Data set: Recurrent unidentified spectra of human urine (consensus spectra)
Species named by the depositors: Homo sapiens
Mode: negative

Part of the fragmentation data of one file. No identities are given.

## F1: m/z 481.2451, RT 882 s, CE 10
(481.2442,100)
(413.9813,1)
(175.0241,1)

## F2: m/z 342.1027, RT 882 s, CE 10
(342.1020,100)
(199.0974,1)

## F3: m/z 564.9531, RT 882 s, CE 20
(368.9711,100)
(172.9902,87)
(369.9744,10)
(173.9938,4)

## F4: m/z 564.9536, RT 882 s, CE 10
(368.9715,100)
(172.9906,10)
(369.9746,10)
(564.9528,7)

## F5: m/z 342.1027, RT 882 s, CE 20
(342.1019,100)
(199.0975,1)

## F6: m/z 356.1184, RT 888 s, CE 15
(356.1172,100)
(288.0194,4)
(311.0369,1)
(113.0240,1)
(227.0130,1)
(310.9147,1)
(297.0655,1)
(298.0730,1)

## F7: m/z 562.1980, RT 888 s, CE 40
(386.1644,100)
(124.0072,8)

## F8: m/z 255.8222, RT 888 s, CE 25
(219.8451,100)
(220.8446,7)

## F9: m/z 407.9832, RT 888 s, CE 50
(132.0445,100)
(212.0016,37)
(172.9905,27)
(93.0336,27)
(133.0479,7)
(79.9564,6)
(85.0285,5)
(71.0128,3)
(80.9642,3)
(162.8381,3)
(113.0233,3)
(213.0050,3)
(59.0127,2)
(75.0077,2)

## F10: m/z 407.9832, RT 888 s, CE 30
(212.0015,100)
(172.9906,20)
(132.0446,15)
(213.0053,7)
(113.0235,4)

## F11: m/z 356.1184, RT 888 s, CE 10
(356.1173,100)
(288.0199,2)
(227.0131,1)

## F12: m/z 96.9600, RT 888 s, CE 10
(96.9599,100)
(78.9589,4)

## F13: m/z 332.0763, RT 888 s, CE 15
(264.0880,100)
(332.0758,9)
(220.0980,5)

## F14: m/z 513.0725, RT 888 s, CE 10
(513.0711,100)
(433.1143,4)
(175.0246,1)
(445.1817,1)

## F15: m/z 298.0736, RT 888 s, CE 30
(169.0302,100)
(184.0048,15)
(102.9856,5)
(298.0729,3)

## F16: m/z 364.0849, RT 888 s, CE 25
(364.0838,100)
(318.0783,2)
(320.0227,2)
(238.1168,1)
(137.0243,1)
(113.0243,1)
(292.0632,1)
(318.0073,1)
(318.0298,1)
(79.9571,1)
(80.9649,1)
(278.0469,1)

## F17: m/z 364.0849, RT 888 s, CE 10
(364.0837,100)
(320.0233,1)
(345.8660,1)

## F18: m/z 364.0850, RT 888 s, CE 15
(364.0838,100)
(320.0230,2)
(137.0244,1)
(113.0241,1)

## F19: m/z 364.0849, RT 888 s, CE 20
(364.0839,100)
(320.0230,2)
(137.0243,1)
(113.0243,1)
(238.1166,1)
(318.0298,1)

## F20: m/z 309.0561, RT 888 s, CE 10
(309.0554,100)
(240.9281,2)
(241.1083,2)
(174.9559,1)
(193.0506,1)
(263.0905,1)
(229.0983,1)
(178.9492,1)
(178.9776,1)
(104.9534,1)
(219.0638,1)

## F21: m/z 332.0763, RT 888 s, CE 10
(264.0880,100)
(332.0756,75)

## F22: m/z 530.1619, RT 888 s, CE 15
(530.1608,100)
(485.0963,5)
(354.0917,2)
(394.0454,2)
(463.1142,2)
(113.0239,1)
(175.0243,1)
(303.0529,1)
(262.0255,1)

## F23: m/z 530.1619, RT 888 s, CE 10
(530.1606,100)
(485.0961,3)
(462.0322,2)

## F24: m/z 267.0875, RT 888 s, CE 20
(149.0602,100)
(221.8419,14)
(145.0612,13)
(150.0634,8)
(267.0877,7)

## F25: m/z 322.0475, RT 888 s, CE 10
(322.0470,100)
(264.0880,23)
(174.9561,5)
(276.8817,2)
(191.9461,2)
(113.0242,1)
(232.8913,1)
(175.9594,1)
(94.9246,1)
(277.8984,1)

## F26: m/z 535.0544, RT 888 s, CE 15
(535.0531,100)
(113.0239,1)
(175.0244,1)
(351.0564,1)
(398.9914,1)
(193.0350,1)
(359.1139,1)
(216.9663,1)
(358.1696,1)

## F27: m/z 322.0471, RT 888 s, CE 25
(264.0879,100)
(220.0980,79)
(174.9560,9)
(191.0713,9)
(243.0665,9)
(242.0822,8)
(146.0611,7)
(146.9612,5)
(113.0242,5)
(205.0745,4)
(192.1030,4)
(322.0429,4)
(61.9882,4)
(204.0666,4)
(266.0428,4)
(85.0293,3)
(190.0871,3)
(176.0715,3)
(177.0796,3)
(191.9462,3)
(149.0604,3)
(162.0682,2)

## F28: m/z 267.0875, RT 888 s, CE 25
(149.0602,100)
(145.0613,16)
(221.8420,10)
(150.0635,9)
(127.0507,3)

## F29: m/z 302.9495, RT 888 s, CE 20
(172.9908,100)
(222.9920,15)
(173.9944,5)
(256.9434,3)

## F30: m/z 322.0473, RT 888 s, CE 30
(220.0980,100)
(264.0879,41)
(191.0713,17)
(242.0821,11)
(177.0796,11)
(243.0667,10)
(146.0609,10)
(205.0744,9)
(146.9611,9)
(174.9561,8)
(162.0686,8)
(241.0512,8)
(176.0475,7)
(61.9882,7)
(204.0662,6)
(190.0872,5)
(85.0293,5)
(102.9333,5)
(266.0429,4)
(113.0243,4)
(149.0607,4)
(192.1030,4)
